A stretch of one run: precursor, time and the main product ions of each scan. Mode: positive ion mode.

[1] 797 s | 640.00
|mass|I(rel)|
|:---|:---|
|81.071|39|
|83.050|26|
|86.097|85|
|91.055|1000|
|92.058|73|
|95.086|38|
|101.060|103|
|111.045|71|
|117.071|63|
|118.123|30|
|119.086|540|
|120.089|54|
|129.055|37|
|149.024|141|
|184.074|192|
|240.269|26|

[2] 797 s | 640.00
|mass|I(rel)|
|:---|:---|
|81.071|43|
|83.050|21|
|86.097|52|
|91.055|1000|
|92.058|69|
|95.086|31|
|101.060|93|
|111.045|69|
|117.070|59|
|118.123|30|
|119.086|530|
|120.089|53|
|129.055|42|
|149.024|90|
|184.074|160|
|240.269|24|

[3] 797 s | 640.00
|mass|I(rel)|
|:---|:---|
|81.071|43|
|86.097|56|
|91.055|1000|
|92.058|69|
|93.071|24|
|95.086|33|
|101.060|86|
|111.045|52|
|117.070|60|
|118.123|24|
|119.086|596|
|120.089|56|
|129.055|29|
|149.024|81|
|184.074|232|
|240.269|29|

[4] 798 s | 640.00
|mass|I(rel)|
|:---|:---|
|81.071|52|
|83.086|21|
|86.097|59|
|91.055|1000|
|92.058|73|
|93.070|21|
|95.086|45|
|101.060|54|
|109.102|21|
|111.045|35|
|117.071|57|
|118.123|23|
|119.086|519|
|120.089|47|
|149.024|60|
|184.074|214|
|240.268|20|

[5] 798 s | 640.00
|mass|I(rel)|
|:---|:---|
|81.071|51|
|83.086|24|
|86.097|82|
|91.055|1000|
|92.058|84|
|93.071|26|
|95.086|45|
|101.061|32|
|111.045|26|
|117.070|73|
|118.123|29|
|119.086|579|
|120.090|57|
|149.024|51|
|184.074|279|
|240.269|30|

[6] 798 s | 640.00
|mass|I(rel)|
|:---|:---|
|81.071|62|
|83.086|40|
|86.097|94|
|91.055|1000|
|92.058|70|
|93.071|34|
|95.086|53|
|97.102|25|
|101.060|25|
|109.102|25|
|117.071|63|
|118.123|28|
|119.086|596|
|120.090|57|
|149.024|46|
|184.074|322|
|240.269|38|
|355.071|22|

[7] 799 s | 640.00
|mass|I(rel)|
|:---|:---|
|81.071|103|
|83.086|87|
|85.102|27|
|86.097|98|
|91.055|1000|
|92.058|71|
|93.071|56|
|95.086|93|
|97.066|21|
|97.102|49|
|101.060|20|
|107.086|23|
|109.102|36|
|117.071|67|
|118.123|33|
|119.086|642|
|120.090|56|
|149.024|64|
|184.074|307|
|240.269|36|

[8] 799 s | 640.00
|mass|I(rel)|
|:---|:---|
|81.071|172|
|83.050|24|
|83.086|147|
|85.102|46|
|86.097|105|
|91.055|1000|
|92.058|72|
|93.071|78|
|95.086|134|
|97.066|28|
|97.102|76|
|100.076|24|
|107.086|37|
|109.102|51|
|111.118|21|
|117.071|78|
|118.124|34|
|119.086|697|
|120.089|62|
|121.102|27|
|123.118|21|
|135.117|25|
|149.024|69|
|184.074|307|
|240.269|35|
|338.342|26|
|625.520|25|

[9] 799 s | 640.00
|mass|I(rel)|
|:---|:---|
|81.071|253|
|83.050|36|
|83.086|263|
|85.102|69|
|86.061|45|
|86.097|89|
|91.055|1000|
|92.058|66|
|93.071|129|
|95.086|227|
|97.065|71|
|97.102|174|
|100.076|55|
|105.071|29|
|107.086|73|
|109.102|89|
|111.081|41|
|111.118|50|
|114.092|36|
|117.070|86|
|118.123|37|
|119.086|677|
|120.090|73|
|121.102|59|
|123.118|32|
|135.117|44|
|149.024|73|
|149.133|26|
|184.074|374|
|185.078|24|
|240.269|45|
|303.303|24|
|321.316|30|
|338.343|64|
|601.520|31|
|625.521|29|

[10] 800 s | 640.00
|mass|I(rel)|
|:---|:---|
|81.071|345|
|83.050|39|
|83.086|346|
|85.102|83|
|86.061|54|
|86.097|104|
|91.055|1000|
|92.058|75|
|93.071|176|
|95.086|262|
|97.065|72|
|97.102|198|
|100.076|84|
|107.086|112|
|109.102|101|
|111.081|50|
|111.117|72|
|114.092|49|
|117.070|81|
|118.123|48|
|119.086|624|
|120.089|59|
|121.102|75|
|123.117|41|
|125.096|24|
|135.117|86|
|149.024|56|
|149.132|36|
|163.149|23|
|184.074|302|
|240.268|34|
|303.304|31|
|321.316|42|
|338.342|106|
|339.345|25|
|601.519|21|

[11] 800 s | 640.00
|mass|I(rel)|
|:---|:---|
|81.071|440|
|83.050|51|
|83.086|530|
|85.102|95|
|86.061|87|
|86.097|104|
|91.055|1000|
|92.058|58|
|93.071|204|
|95.086|356|
|97.065|128|
|97.102|314|
|100.076|112|
|107.086|134|
|109.102|153|
|111.081|87|
|111.117|104|
|114.092|78|
|117.070|93|
|118.123|34|
|119.086|619|
|120.089|64|
|121.102|123|
|123.117|54|
|125.096|48|
|128.107|44|
|135.117|101|
|139.112|35|
|149.023|58|
|149.133|51|
|184.074|310|
|303.305|51|
|321.314|53|
|338.342|147|
|601.517|37|
|625.520|34|

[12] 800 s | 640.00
|mass|I(rel)|
|:---|:---|
|81.071|527|
|83.050|61|
|83.086|585|
|85.102|118|
|86.061|112|
|86.097|77|
|91.055|1000|
|92.058|73|
|93.070|225|
|95.086|414|
|97.065|134|
|97.102|339|
|100.076|138|
|107.086|134|
|109.102|165|
|111.081|104|
|111.117|102|
|114.092|86|
|117.070|75|
|118.123|34|
|119.086|586|
|120.089|59|
|121.102|119|
|123.117|65|
|125.097|47|
|128.107|43|
|135.117|126|
|149.023|54|
|149.133|64|
|163.148|34|
|184.074|330|
|303.305|58|
|321.314|70|
|338.342|172|
|339.346|34|
|625.521|57|

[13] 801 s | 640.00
|mass|I(rel)|
|:---|:---|
|81.071|521|
|82.074|34|
|83.050|46|
|83.086|561|
|85.102|111|
|86.061|112|
|86.097|75|
|91.055|1000|
|92.058|67|
|93.071|240|
|95.086|409|
|97.065|146|
|97.102|363|
|100.076|112|
|105.071|33|
|107.086|150|
|109.102|178|
|111.081|88|
|111.117|116|
|114.092|99|
|117.070|86|
|119.086|611|
|120.089|53|
|121.102|119|
|123.117|64|
|125.096|56|
|128.107|48|
|135.117|111|
|149.023|46|
|149.132|69|
|184.074|332|
|303.305|57|
|321.315|73|
|338.342|182|
|339.345|54|
|625.519|60|

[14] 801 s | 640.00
|mass|I(rel)|
|:---|:---|
|81.071|442|
|82.074|34|
|83.050|49|
|83.086|487|
|85.102|83|
|86.061|76|
|86.097|95|
|91.055|1000|
|92.058|77|
|93.070|218|
|95.086|324|
|97.065|107|
|97.102|296|
|100.076|100|
|107.086|129|
|109.102|165|
|111.081|69|
|111.117|85|
|114.092|78|
|117.070|89|
|119.086|671|
|120.089|58|
|121.102|116|
|123.117|31|
|125.097|36|
|128.107|39|
|135.117|88|
|149.024|49|
|149.133|62|
|184.074|331|
|240.269|30|
|303.303|61|
|321.316|49|
|338.343|151|
|341.306|37|
|625.521|50|

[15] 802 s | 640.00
|mass|I(rel)|
|:---|:---|
|81.071|350|
|83.050|37|
|83.086|389|
|85.102|101|
|86.061|68|
|86.097|95|
|91.055|1000|
|92.058|75|
|93.070|193|
|95.050|32|
|95.086|302|
|97.065|96|
|97.102|240|
|100.076|80|
|105.070|31|
|107.086|108|
|109.102|125|
|111.081|55|
|111.117|68|
|114.092|46|
|117.070|91|
|119.086|654|
|120.089|52|
|121.102|69|
|123.117|49|
|135.117|71|
|149.024|50|
|149.133|57|
|184.074|367|
|185.078|35|
|303.304|36|
|321.315|53|
|338.342|104|
|339.346|35|
|625.521|54|
|626.519|31|

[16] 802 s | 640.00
|mass|I(rel)|
|:---|:---|
|81.071|286|
|83.050|33|
|83.086|272|
|85.102|68|
|86.061|51|
|86.097|70|
|89.061|25|
|91.055|1000|
|92.058|69|
|93.070|147|
|95.050|29|
|95.086|234|
|97.065|78|
|97.102|174|
|100.076|46|
|105.070|46|
|107.086|81|
|109.102|92|
|111.081|46|
|111.117|45|
|114.092|37|
|117.070|88|
|118.123|24|
|119.086|611|
|120.089|62|
|121.102|76|
|123.117|31|
|125.097|24|
|135.117|42|
|149.023|63|
|149.133|28|
|184.074|378|
|240.269|24|
|321.315|23|
|338.342|60|
|625.519|56|

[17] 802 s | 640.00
|mass|I(rel)|
|:---|:---|
|81.071|208|
|83.050|27|
|83.086|168|
|85.102|46|
|86.061|32|
|86.097|79|
|91.055|1000|
|92.058|68|
|93.071|116|
|95.050|31|
|95.086|159|
|97.065|44|
|97.102|109|
|100.076|31|
|105.070|48|
|107.086|58|
|109.102|64|
|111.118|29|
|114.092|22|
|117.070|80|
|118.123|27|
|119.086|576|
|120.089|53|
|121.102|53|
|135.117|41|
|149.023|56|
|184.074|425|
|240.269|23|
|338.342|42|
|577.518|22|
|625.520|29|

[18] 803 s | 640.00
|mass|I(rel)|
|:---|:---|
|81.071|202|
|83.050|21|
|83.086|144|
|85.102|48|
|86.061|26|
|86.097|88|
|91.055|1000|
|92.058|71|
|93.071|123|
|95.050|27|
|95.086|171|
|97.065|36|
|97.102|89|
|100.076|25|
|105.070|53|
|107.086|57|
|109.102|66|
|111.117|27|
|117.070|74|
|118.123|22|
|119.086|569|
|120.089|52|
|121.102|53|
|123.117|22|
|125.000|23|
|133.101|22|
|135.117|31|
|149.024|67|
|149.133|26|
|184.074|716|
|185.077|33|
|240.268|33|
|338.342|22|
|577.522|37|
|578.527|22|
|603.535|27|

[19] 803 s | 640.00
|mass|I(rel)|
|:---|:---|
|81.071|200|
|83.050|21|
|83.086|123|
|85.102|54|
|86.061|25|
|86.097|98|
|91.055|1000|
|92.058|77|
|93.070|94|
|95.050|24|
|95.086|150|
|97.065|24|
|97.102|80|
|100.076|21|
|105.070|44|
|107.086|45|
|109.102|64|
|117.070|75|
|118.123|27|
|119.086|520|
|120.089|52|
|121.101|47|
|123.117|26|
|131.086|21|
|135.117|29|
|149.024|58|
|184.074|796|
|185.077|45|
|268.300|21|
|577.519|44|
|603.533|35|

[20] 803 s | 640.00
|mass|I(rel)|
|:---|:---|
|81.071|184|
|83.086|99|
|85.102|46|
|86.097|72|
|89.060|23|
|91.055|1000|
|92.058|71|
|93.071|101|
|95.050|23|
|95.086|127|
|97.065|20|
|97.102|52|
|98.985|28|
|105.070|40|
|107.086|43|
|109.102|59|
|111.117|20|
|117.070|73|
|118.123|23|
|119.086|598|
|120.089|56|
|121.101|25|
|123.117|21|
|149.024|86|
|184.074|563|
|185.077|28|
|240.271|33|
|577.516|57|
|578.519|24|
|603.534|66|
|604.536|30|
|627.532|27|

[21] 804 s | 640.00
|mass|I(rel)|
|:---|:---|
|81.071|151|
|83.086|77|
|85.102|46|
|86.061|21|
|86.097|70|
|89.060|24|
|91.055|1000|
|92.058|62|
|93.070|67|
|95.050|26|
|95.086|120|
|97.102|47|
|98.985|23|
|105.070|46|
|107.086|37|
|109.102|52|
|117.070|77|
|118.123|21|
|119.086|607|
|120.089|59|
|121.102|28|
|123.118|20|
|149.024|70|
|184.074|569|
|185.077|34|
|240.268|33|
|341.305|37|
|577.518|54|
|578.526|21|
|603.535|111|
|604.537|44|
|627.535|84|
|628.538|34|

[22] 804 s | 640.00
|mass|I(rel)|
|:---|:---|
|81.071|155|
|83.086|100|
|85.102|51|
|86.061|24|
|86.097|62|
|89.061|25|
|91.055|1000|
|92.058|76|
|93.071|71|
|95.050|21|
|95.086|122|
|97.066|26|
|97.102|59|
|98.985|24|
|105.071|32|
|107.086|35|
|109.102|51|
|111.117|23|
|117.070|65|
|119.086|565|
|120.090|47|
|121.102|33|
|123.118|23|
|133.102|23|
|135.117|24|
|149.024|66|
|184.074|611|
|185.077|40|
|240.269|21|
|341.306|76|
|577.520|45|
|603.537|83|
|604.537|47|
|627.536|171|
|628.541|58|

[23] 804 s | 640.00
|mass|I(rel)|
|:---|:---|
|81.071|153|
|83.086|77|
|85.102|60|
|86.097|81|
|89.060|24|
|91.055|1000|
|92.058|79|
|93.070|81|
|95.050|31|
|95.086|139|
|97.065|21|
|97.102|56|
|98.985|32|
|105.070|32|
|107.086|32|
|109.102|57|
|117.070|73|
|117.091|22|
|119.086|583|
|120.089|57|
|121.101|25|
|149.023|70|
|184.073|618|
|185.077|41|
|240.267|25|
|341.306|95|
|577.520|23|
|591.533|21|
|603.535|75|
|604.537|32|
|627.535|177|
|628.538|82|

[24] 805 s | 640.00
|mass|I(rel)|
|:---|:---|
|81.071|144|
|83.086|66|
|85.102|56|
|86.097|69|
|89.060|24|
|91.055|1000|
|92.058|66|
|93.070|61|
|95.049|33|
|95.086|103|
|97.102|46|
|98.985|29|
|104.107|20|
|105.070|33|
|107.086|27|
|109.102|52|
|117.070|77|
|119.086|562|
|120.089|65|
|121.101|32|
|149.023|77|
|184.074|596|
|185.077|36|
|203.180|23|
|240.269|20|
|341.305|101|
|591.534|21|
|603.536|64|
|604.538|25|
|627.535|191|
|628.538|86|
|629.541|20|

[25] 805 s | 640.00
|mass|I(rel)|
|:---|:---|
|81.071|130|
|83.086|65|
|85.102|57|
|86.097|65|
|89.061|27|
|91.055|1000|
|92.058|73|
|93.071|53|
|95.050|27|
|95.086|110|
|97.102|46|
|98.985|21|
|105.071|32|
|107.086|30|
|109.102|43|
|117.070|71|
|119.086|605|
|120.089|60|
|121.102|27|
|123.117|23|
|125.001|22|
|133.102|20|
|149.024|88|
|184.074|715|
|185.077|41|
|240.269|25|
|341.305|104|
|591.536|23|
|603.536|56|
|604.540|24|
|627.536|210|
|628.538|97|

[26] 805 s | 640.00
|mass|I(rel)|
|:---|:---|
|81.071|122|
|83.086|66|
|85.102|63|
|86.097|75|
|91.055|1000|
|92.058|81|
|93.070|55|
|95.050|26|
|95.086|103|
|97.065|21|
|97.102|39|
|98.985|31|
|105.070|38|
|107.086|21|
|109.102|44|
|117.070|69|
|119.086|566|
|120.089|57|
|121.101|30|
|123.117|23|
|149.024|85|
|184.074|717|
|185.077|37|
|341.305|75|
|603.536|42|
|615.534|21|
|627.535|167|
|628.539|64|

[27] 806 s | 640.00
|mass|I(rel)|
|:---|:---|
|81.071|106|
|83.086|51|
|85.102|64|
|86.097|81|
|89.060|27|
|91.055|1000|
|92.058|68|
|93.070|58|
|95.050|23|
|95.086|87|
|97.102|44|
|98.985|23|
|105.071|30|
|107.086|27|
|109.102|40|
|117.070|63|
|117.091|22|
|119.086|574|
|120.089|54|
|121.102|25|
|149.024|89|
|184.074|914|
|185.077|44|
|240.268|21|
|341.305|66|
|603.535|45|
|627.535|121|
|628.540|62|

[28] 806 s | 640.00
|mass|I(rel)|
|:---|:---|
|81.071|114|
|83.086|61|
|85.102|74|
|86.097|99|
|89.061|21|
|91.055|873|
|92.058|60|
|93.071|49|
|95.050|27|
|95.086|107|
|97.102|36|
|98.985|22|
|104.107|24|
|105.071|34|
|107.086|30|
|109.102|43|
|117.070|78|
|117.092|22|
|119.086|534|
|120.090|41|
|121.102|26|
|149.024|98|
|184.074|1000|
|185.077|62|
|240.269|20|
|341.306|61|
|603.535|57|
|604.541|23|
|627.536|99|
|628.540|40|
|629.543|21|

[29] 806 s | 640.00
|mass|I(rel)|
|:---|:---|
|81.071|120|
|83.086|56|
|85.102|72|
|86.061|21|
|86.097|85|
|89.061|24|
|91.055|1000|
|92.058|78|
|93.071|53|
|95.050|21|
|95.086|93|
|97.102|41|
|98.985|26|
|104.063|21|
|104.108|21|
|105.071|30|
|107.086|36|
|109.102|41|
|117.070|79|
|119.086|560|
|120.089|51|
|121.102|22|
|149.024|113|
|184.074|992|
|185.077|42|
|240.269|32|
|341.306|55|
|355.070|29|
|603.538|36|
|627.535|72|
|628.537|28|
|629.545|23|

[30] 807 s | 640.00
|mass|I(rel)|
|:---|:---|
|81.071|78|
|83.086|38|
|85.102|58|
|86.097|81|
|91.055|745|
|92.058|56|
|93.071|48|
|95.086|80|
|97.102|26|
|98.985|20|
|105.071|27|
|107.086|27|
|109.102|38|
|117.070|65|
|119.086|446|
|120.089|45|
|121.101|21|
|125.000|24|
|149.024|97|
|184.074|1000|
|185.077|51|
|299.061|20|
|341.305|40|
|355.070|58|
|356.071|23|
|371.102|20|
|603.536|29|
|627.535|51|
|629.548|31|

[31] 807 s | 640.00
|mass|I(rel)|
|:---|:---|
|81.071|121|
|83.086|51|
|85.102|91|
|86.097|99|
|91.055|979|
|92.058|73|
|93.071|65|
|95.086|97|
|98.985|40|
|105.071|45|
|107.086|30|
|109.102|35|
|117.071|67|
|119.086|567|
|120.090|59|
|149.024|134|
|184.074|1000|
|185.077|52|
|355.071|65|
|627.532|45|
|629.552|35|

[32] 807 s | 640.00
|mass|I(rel)|
|:---|:---|
|81.071|82|
|83.086|35|
|85.102|58|
|86.097|73|
|91.055|640|
|92.058|48|
|93.070|42|
|95.050|21|
|95.086|70|
|97.102|29|
|98.985|21|
|105.070|28|
|107.086|20|
|109.102|32|
|117.070|56|
|119.086|396|
|120.089|38|
|121.101|21|
|125.000|21|
|149.023|119|
|184.073|1000|
|185.077|56|
|341.305|26|
|355.070|56|
|605.551|47|
|627.536|21|
|629.549|29|

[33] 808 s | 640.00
|mass|I(rel)|
|:---|:---|
|81.071|116|
|83.086|49|
|85.102|84|
|86.097|97|
|91.055|812|
|92.058|63|
|93.070|48|
|95.086|81|
|97.102|35|
|98.985|27|
|105.071|33|
|109.102|39|
|117.070|70|
|119.086|452|
|120.089|44|
|149.024|143|
|184.074|1000|
|185.077|51|
|355.071|25|
|605.551|84|
|606.553|37|

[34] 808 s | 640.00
|mass|I(rel)|
|:---|:---|
|81.071|80|
|83.086|41|
|85.102|68|
|86.097|85|
|91.055|642|
|92.058|45|
|93.071|32|
|95.086|79|
|97.102|34|
|107.086|20|
|109.102|34|
|117.070|52|
|119.086|415|
|120.089|32|
|125.000|23|
|149.023|125|
|184.074|1000|
|185.077|54|
|605.551|125|
|606.553|47|
|629.550|26|

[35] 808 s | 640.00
|mass|I(rel)|
|:---|:---|
|81.071|73|
|83.086|39|
|85.102|73|
|86.097|103|
|91.055|581|
|92.058|52|
|93.070|29|
|95.086|82|
|97.102|30|
|104.108|23|
|109.102|37|
|117.070|40|
|119.086|344|
|120.090|36|
|125.000|24|
|149.024|103|
|184.074|1000|
|185.077|63|
|605.551|109|
|606.554|54|
|629.550|27|

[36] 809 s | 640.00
|mass|I(rel)|
|:---|:---|
|81.071|69|
|83.086|37|
|85.102|53|
|86.097|101|
|91.055|586|
|92.058|45|
|93.071|24|
|95.086|59|
|97.102|26|
|109.102|32|
|117.070|46|
|119.086|359|
|120.089|32|
|125.000|24|
|149.023|103|
|184.073|1000|
|185.077|52|
|341.305|20|
|605.550|99|
|606.555|48|
|629.551|41|
|630.555|25|

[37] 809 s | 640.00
|mass|I(rel)|
|:---|:---|
|81.071|67|
|83.086|33|
|85.102|47|
|86.097|88|
|91.055|560|
|92.058|44|
|93.070|20|
|95.086|60|
|97.102|25|
|109.102|28|
|117.071|35|
|119.086|350|
|120.089|31|
|125.000|28|
|149.024|93|
|184.074|1000|
|185.077|55|
|605.551|89|
|606.555|36|
|629.552|46|

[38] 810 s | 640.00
|mass|I(rel)|
|:---|:---|
|81.071|64|
|83.086|38|
|85.102|58|
|86.097|106|
|89.061|25|
|91.055|635|
|92.058|47|
|93.071|28|
|95.086|53|
|97.102|30|
|98.985|21|
|109.102|25|
|117.070|43|
|119.086|401|
|120.089|37|
|125.000|23|
|149.024|92|
|184.074|1000|
|185.077|59|
|341.305|37|
|605.550|75|
|606.553|39|
|629.553|56|
|630.556|26|

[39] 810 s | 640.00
|mass|I(rel)|
|:---|:---|
|81.071|57|
|83.086|25|
|85.102|58|
|86.097|88|
|91.055|541|
|92.058|45|
|93.071|23|
|95.086|53|
|97.102|24|
|109.102|28|
|117.070|37|
|119.086|373|
|120.089|37|
|125.000|27|
|149.024|89|
|184.074|1000|
|185.077|54|
|341.305|25|
|605.551|67|
|606.555|25|
|629.551|57|
|630.556|25|

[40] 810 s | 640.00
|mass|I(rel)|
|:---|:---|
|81.071|89|
|83.086|37|
|85.102|77|
|86.097|107|
|89.061|26|
|91.055|663|
|92.058|53|
|93.071|29|
|95.050|24|
|95.086|63|
|97.102|31|
|109.102|42|
|117.070|39|
|117.091|22|
|119.086|428|
|120.089|38|
|125.000|24|
|149.024|117|
|184.074|1000|
|185.077|58|
|341.307|27|
|605.550|56|
|606.556|20|
|629.548|53|
|630.557|26|

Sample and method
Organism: Ovis aries
Mass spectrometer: SYNAPT G2 HDMS (Waters)
Study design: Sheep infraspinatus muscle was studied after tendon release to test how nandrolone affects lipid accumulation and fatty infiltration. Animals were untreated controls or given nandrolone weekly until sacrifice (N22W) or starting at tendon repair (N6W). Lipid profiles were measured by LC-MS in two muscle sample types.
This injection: material: infraspinatus muscle; method: nanoUPLC reverse phase, positive ESI, Synapt G2 HDMS; treatment: nandrolone weekly starting at tendon repair (6 weeks)
Title: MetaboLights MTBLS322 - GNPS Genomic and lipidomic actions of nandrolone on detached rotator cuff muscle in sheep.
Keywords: Ovis aries
Repository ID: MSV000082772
